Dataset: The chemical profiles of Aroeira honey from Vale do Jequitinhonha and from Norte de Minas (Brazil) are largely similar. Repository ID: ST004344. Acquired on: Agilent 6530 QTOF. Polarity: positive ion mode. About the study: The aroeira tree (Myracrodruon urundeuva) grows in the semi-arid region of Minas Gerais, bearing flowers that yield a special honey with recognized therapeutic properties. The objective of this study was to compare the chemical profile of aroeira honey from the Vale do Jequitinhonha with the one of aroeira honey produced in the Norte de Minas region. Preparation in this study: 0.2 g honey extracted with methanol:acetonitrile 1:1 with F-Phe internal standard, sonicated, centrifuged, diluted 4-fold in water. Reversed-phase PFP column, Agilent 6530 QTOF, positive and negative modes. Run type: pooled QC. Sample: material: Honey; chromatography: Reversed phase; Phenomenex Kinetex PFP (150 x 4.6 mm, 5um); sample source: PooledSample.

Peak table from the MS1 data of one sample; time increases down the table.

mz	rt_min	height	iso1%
938.286	2.60	4.3e3	89
1190.873	2.60	2.6e3	80
687.210	2.60	2.5e3	80
530.153	2.60	2.5e3	-
1181.362	2.60	1.9e3	81
848.755	2.60	1.8e3	155
525.654	2.60	1.8e3	-
692.199	2.60	1.7e3	-
850.264	2.60	1.3e3	-
930.797	2.60	1.1e3	-
711.149	2.61	1.8e3	-
517.163	2.61	1.7e3	-
1352.415	2.61	1.3e3	-
1022.329	2.61	1.1e3	-
1442.956	2.61	1.1e3	-
235.165	2.62	2.7e3	-
1021.831	2.62	2.5e3	-
1038.805	2.62	1.2e3	-
1199.355	2.62	1.1e3	-
602.228	2.62	2.4e3	-
511.126	2.62	2.3e3	-
1175.369	2.62	2.2e3	-
184.069	2.62	2.1e3	-
708.226	2.62	1.8e3	-
1355.430	2.62	1.5e3	-
1280.403	2.63	4.4e3	119
1288.388	2.63	2.6e3	82
370.157	2.63	2.1e3	-
1272.405	2.63	2.0e3	72
649.179	2.63	1.4e3	-
163.116	2.63	1.4e3	-
1272.912	2.63	1.4e3	106
694.192	2.63	1.2e3	-
785.722	2.64	2.9e3	58
729.158	2.64	2.7e3	-
1028.932	2.64	1.2e3	-
644.236	2.65	3.5e3	-
1190.369	2.65	3.0e3	-
1361.425	2.65	2.3e3	97
312.233	2.65	1.5e3	-
1035.306	2.65	1.5e3	77
156.077	2.65	1.5e3	-
1369.416	2.65	1.1e3	93
545.134	2.66	3.5e3	-
1117.333	2.66	3.1e3	103
1063.266	2.66	2.6e3	50
482.186	2.66	2.2e3	-
1101.352	2.66	2.1e3	104
1198.856	2.66	1.4e3	-
705.186	2.67	4.1e3	-
549.094	2.67	3.2e3	40
613.164	2.67	2.6e3	-
871.251	2.67	2.5e3	-
282.108	2.67	2.4e3	-
469.113	2.67	1.8e3	-
849.771	2.67	1.8e3	82
336.096	2.67	1.7e3	-
511.167	2.67	1.5e3	-
696.710	2.67	1.5e3	-
407.107	2.67	1.5e3	-
1047.296	2.67	1.5e3	-
531.135	2.67	1.4e3	-
288.109	2.67	4.2e3	-
248.113	2.67	3.8e3	-
280.095	2.67	3.6e3	-
508.164	2.67	3.0e3	-
337.109	2.67	2.8e3	-
439.054	2.67	2.5e3	-
597.186	2.67	2.3e3	-
287.127	2.67	2.1e3	-
901.214	2.67	1.8e3	-
147.082	2.67	1.8e3	-
522.216	2.67	1.6e3	-
531.083	2.67	1.6e3	-
704.198	2.67	1.6e3	-
939.291	2.67	1.6e3	-
567.103	2.67	1.3e3	-
348.130	2.67	1.2e3	-
205.083	2.68	3.0e3	-
356.144	2.68	2.4e3	-
124.075	2.68	2.2e3	-
382.139	2.68	2.0e3	-
217.122	2.68	1.9e3	-
142.086	2.68	1.8e3	-
124.995	2.68	1.7e3	-
379.033	2.68	1.7e3	-
453.115	2.68	1.6e3	-
398.156	2.68	1.6e3	-
423.083	2.68	1.6e3	-
686.709	2.68	1.6e3	-
172.096	2.68	1.6e3	-
761.231	2.68	1.4e3	-
170.080	2.68	1.4e3	-
304.103	2.68	1.3e3	-
450.160	2.68	1.3e3	-
129.053	2.68	1.3e3	-
288.144	2.68	1.2e3	-
435.133	2.69	4.8e3	-
326.135	2.69	4.7e3	-
614.177	2.69	3.8e3	61
396.186	2.69	3.3e3	-
394.171	2.69	2.7e3	-
245.052	2.69	2.6e3	-
188.091	2.69	2.5e3	-
428.117	2.69	2.5e3	-
346.112	2.69	2.4e3	-
198.111	2.69	2.3e3	-
306.154	2.69	2.2e3	-
367.167	2.69	2.2e3	-
289.000	2.69	2.2e3	-
207.025	2.69	2.1e3	-
264.144	2.69	2.0e3	-
345.103	2.69	1.9e3	-
181.051	2.69	1.9e3	-
517.162	2.69	1.6e3	-
286.128	2.69	1.5e3	-
622.169	2.69	1.5e3	-
513.119	2.69	1.5e3	-
187.072	2.69	1.4e3	-
190.106	2.69	1.4e3	-
165.055	2.69	1.3e3	-
146.053	2.69	1.2e3	-
273.032	2.69	1.2e3	-
467.135	2.69	1.1e3	-
180.090	2.69	1.1e3	-
261.029	2.70	3.5e3	-
354.106	2.70	3.2e3	59
641.099	2.70	3.0e3	-
533.145	2.70	2.9e3	-
126.092	2.70	2.8e3	-
295.011	2.70	2.1e3	-
351.018	2.70	2.0e3	-
721.148	2.70	2.0e3	-
321.052	2.70	1.9e3	-
143.082	2.70	1.9e3	-
526.148	2.70	1.8e3	-
200.127	2.70	1.6e3	-
182.535	2.70	1.6e3	-
152.071	2.70	1.6e3	-
540.228	2.70	1.5e3	-
434.622	2.70	1.3e3	-
923.010	2.70	1.1e3	-
664.206	2.71	4.3e3	-
264.076	2.71	3.9e3	26
146.118	2.71	3.6e3	-
502.154	2.71	3.5e3	-
579.100	2.71	3.3e3	-
397.043	2.71	3.1e3	-
125.023	2.71	2.6e3	-
125.048	2.71	2.1e3	-
293.171	2.71	2.0e3	-
274.129	2.71	2.0e3	-
156.102	2.71	2.0e3	-
657.073	2.71	1.9e3	-
217.030	2.71	1.2e3	-
369.030	2.72	3.7e3	-
191.541	2.72	3.4e3	-
331.061	2.72	3.3e3	-
137.019	2.72	1.7e3	-
257.054	2.72	1.4e3	-
451.145	2.72	1.1e3	-
470.186	2.72	1.1e3	-
387.040	2.72	3.1e3	-
271.041	2.72	2.4e3	-
739.158	2.72	2.3e3	-
280.062	2.72	1.9e3	-
244.115	2.72	1.6e3	-
386.096	2.72	1.6e3	-
284.995	2.72	1.5e3	-
416.165	2.72	1.2e3	-
441.091	2.72	1.1e3	-
196.098	2.72	1.1e3	-
307.011	2.73	3.5e3	-
112.076	2.73	3.2e3	-
289.002	2.73	3.0e3	-
259.079	2.73	1.7e3	-
266.993	2.73	1.6e3	-
206.978	2.73	1.2e3	-
225.035	2.73	1.2e3	-
321.010	2.73	1.1e3	-
145.009	2.74	4.4e3	-
124.992	2.74	3.0e3	-
433.020	2.74	3.0e3	-
167.024	2.74	2.8e3	-
205.029	2.74	2.7e3	-
241.029	2.74	2.5e3	-
171.023	2.74	2.1e3	-
275.067	2.74	1.9e3	-
759.161	2.74	1.6e3	-
387.090	2.74	1.5e3	-
445.121	2.74	1.4e3	-
236.991	2.74	1.4e3	-
202.109	2.74	1.2e3	-
367.033	2.74	1.2e3	-
173.004	2.74	1.2e3	-
405.051	2.74	1.2e3	-
198.969	2.75	4.4e3	-
219.018	2.75	3.6e3	-
321.047	2.75	2.4e3	-
301.050	2.75	2.2e3	-
101.023	2.75	1.9e3	-
322.120	2.75	1.8e3	-
137.017	2.75	1.8e3	-
218.980	2.75	1.5e3	-
533.657	2.75	1.4e3	-
140.024	2.75	1.3e3	-
298.108	2.75	1.2e3	-
182.996	2.76	3.9e3	-
146.023	2.76	3.7e3	-
277.050	2.76	3.6e3	-
295.012	2.76	2.3e3	-
337.022	2.76	2.3e3	-
174.044	2.76	1.9e3	-
131.017	2.76	1.9e3	-
175.017	2.76	1.8e3	-
205.061	2.76	1.6e3	-
188.972	2.76	1.2e3	-
291.040	2.77	2.8e3	-
158.082	2.77	2.5e3	-
173.028	2.77	2.4e3	-
368.108	2.77	2.1e3	-
183.050	2.77	1.9e3	-
141.010	2.77	1.4e3	-
168.958	2.77	1.4e3	-
164.965	2.77	1.2e3	-
221.025	2.77	1.2e3	-
176.034	2.77	1.2e3	-
283.040	2.78	2.0e3	-
293.069	2.78	1.3e3	-
274.089	2.78	1.1e3	-
234.147	2.78	2.8e3	-
132.102	2.78	2.2e3	-
287.071	2.78	2.2e3	-
159.025	2.78	2.1e3	-
175.020	2.78	2.0e3	-
273.075	2.78	1.9e3	-
309.013	2.78	1.5e3	-
278.999	2.78	1.2e3	-
273.110	2.78	1.1e3	-
151.037	2.79	1.8e3	-
243.018	2.79	1.7e3	-
249.035	2.80	2.5e3	-
310.145	2.80	2.4e3	-
126.969	2.80	1.7e3	-
235.069	2.80	1.6e3	-
208.102	2.80	1.5e3	-
217.125	2.80	1.3e3	-
326.131	2.80	1.3e3	-
217.028	2.80	1.2e3	-
511.129	2.80	1.2e3	-
273.028	2.80	1.1e3	-
116.013	2.80	1.1e3	-
185.039	2.81	3.9e3	-
479.047	2.81	2.5e3	-
128.986	2.81	2.5e3	-
230.101	2.81	1.9e3	-
325.072	2.81	1.8e3	-
296.579	2.81	1.6e3	-
230.055	2.82	4.6e3	-
415.103	2.82	3.7e3	-
295.061	2.82	3.3e3	-
465.067	2.82	2.7e3	-
280.094	2.82	2.5e3	-
265.050	2.82	2.1e3	-
200.546	2.82	2.1e3	-
309.050	2.82	2.0e3	-
274.131	2.82	1.9e3	-
101.008	2.82	1.7e3	-
204.980	2.82	1.6e3	-
288.082	2.82	1.5e3	-
437.058	2.82	1.3e3	-
608.189	2.82	1.2e3	-
627.117	2.82	1.1e3	-
139.039	2.83	4.8e3	-
125.021	2.83	3.8e3	-
265.002	2.83	3.2e3	-
286.092	2.83	2.7e3	-
161.028	2.83	2.5e3	-
170.034	2.83	2.4e3	-
390.138	2.83	2.3e3	-
321.049	2.83	2.3e3	-
445.109	2.83	2.1e3	-
287.074	2.83	2.1e3	-
325.023	2.83	2.0e3	-
350.114	2.83	1.9e3	-
114.064	2.83	1.8e3	-
152.023	2.83	1.6e3	-
309.128	2.83	1.6e3	-
156.958	2.83	1.5e3	-
362.978	2.83	1.3e3	-
307.061	2.83	4.5e3	-
577.155	2.83	2.1e3	-
197.040	2.83	1.8e3	-
525.140	2.83	1.6e3	-
259.079	2.83	1.4e3	-
300.980	2.83	1.3e3	-
351.067	2.83	1.3e3	-
527.073	2.83	1.3e3	-
192.047	2.83	1.2e3	-
156.020	2.83	1.2e3	-
136.991	2.83	1.2e3	-
543.180	2.83	1.1e3	-
337.073	2.83	1.1e3	-
397.095	2.84	3.1e3	-
307.101	2.84	2.2e3	-
230.103	2.84	2.1e3	-
133.050	2.84	2.0e3	-
160.034	2.84	1.3e3	-
129.054	2.84	1.3e3	-
157.049	2.84	1.3e3	-
106.065	2.85	3.9e3	-
417.049	2.85	1.7e3	-
337.160	2.85	1.7e3	-
369.080	2.85	1.3e3	-
179.056	2.85	1.3e3	-
149.062	2.85	1.2e3	-
313.050	2.85	1.1e3	-
423.167	2.85	1.1e3	-
527.066	2.85	1.1e3	-
495.019	2.86	2.5e3	-
319.148	2.86	1.9e3	-
102.997	2.86	1.8e3	-
463.069	2.86	1.5e3	-
199.059	2.86	1.4e3	-
125.071	2.87	4.7e3	-
234.990	2.87	3.9e3	-
229.030	2.87	3.0e3	-
411.092	2.87	1.9e3	-
184.072	2.87	1.1e3	-
422.166	2.88	4.1e3	-
361.093	2.88	3.2e3	-
124.040	2.88	2.9e3	-
199.019	2.88	2.4e3	-
211.018	2.88	2.0e3	-
248.112	2.88	1.5e3	-
126.972	2.88	1.5e3	-
129.013	2.88	1.3e3	-
483.167	2.88	1.2e3	-
114.948	2.89	3.7e3	-
332.967	2.89	3.3e3	-
199.036	2.89	1.9e3	-
259.086	2.89	1.4e3	-
335.133	2.89	1.4e3	-
276.144	2.89	1.4e3	-
257.057	2.89	1.4e3	-
462.160	2.89	1.3e3	-
293.143	2.89	1.2e3	-
350.078	2.89	1.2e3	-
356.151	2.89	1.2e3	-
597.110	2.89	2.1e3	-
110.013	2.89	1.8e3	-
215.014	2.89	1.8e3	-
212.055	2.89	1.6e3	-
247.082	2.89	1.4e3	-
405.050	2.89	1.1e3	-
114.997	2.90	2.4e3	-
141.006	2.90	1.6e3	-
138.089	2.90	1.6e3	-
298.114	2.90	1.4e3	-
511.144	2.90	1.3e3	-
435.016	2.90	1.1e3	-
451.138	2.90	1.1e3	-
126.948	2.91	4.5e3	-
279.040	2.91	2.5e3	-
160.098	2.91	2.0e3	-
109.045	2.91	1.8e3	-
290.093	2.91	1.2e3	-
190.031	2.91	1.2e3	-
127.072	2.91	1.1e3	-
264.996	2.91	1.1e3	-
154.088	2.91	1.1e3	-
451.030	2.92	2.5e3	-
272.965	2.92	2.4e3	-
185.038	2.92	2.2e3	-
271.040	2.92	1.9e3	-
274.091	2.92	1.6e3	-
511.162	2.92	1.4e3	-
284.997	2.92	1.4e3	-
358.144	2.92	1.2e3	-
198.113	2.93	3.1e3	-
237.153	2.93	2.8e3	-
333.079	2.93	2.0e3	-
309.125	2.93	2.0e3	-
276.077	2.93	1.5e3	-
309.047	2.93	1.2e3	-
143.084	2.93	1.2e3	-
104.009	2.93	1.2e3	-
199.057	2.93	1.1e3	-
152.985	2.94	3.1e3	-
272.566	2.94	2.2e3	-
136.077	2.94	1.8e3	-
313.101	2.94	1.7e3	-
283.041	2.94	1.6e3	-
263.130	2.94	1.6e3	-
158.014	2.94	1.4e3	-
335.141	2.94	1.1e3	-
280.138	2.94	3.5e3	27
289.051	2.94	2.6e3	-
159.023	2.94	2.4e3	-
120.056	2.94	2.2e3	-
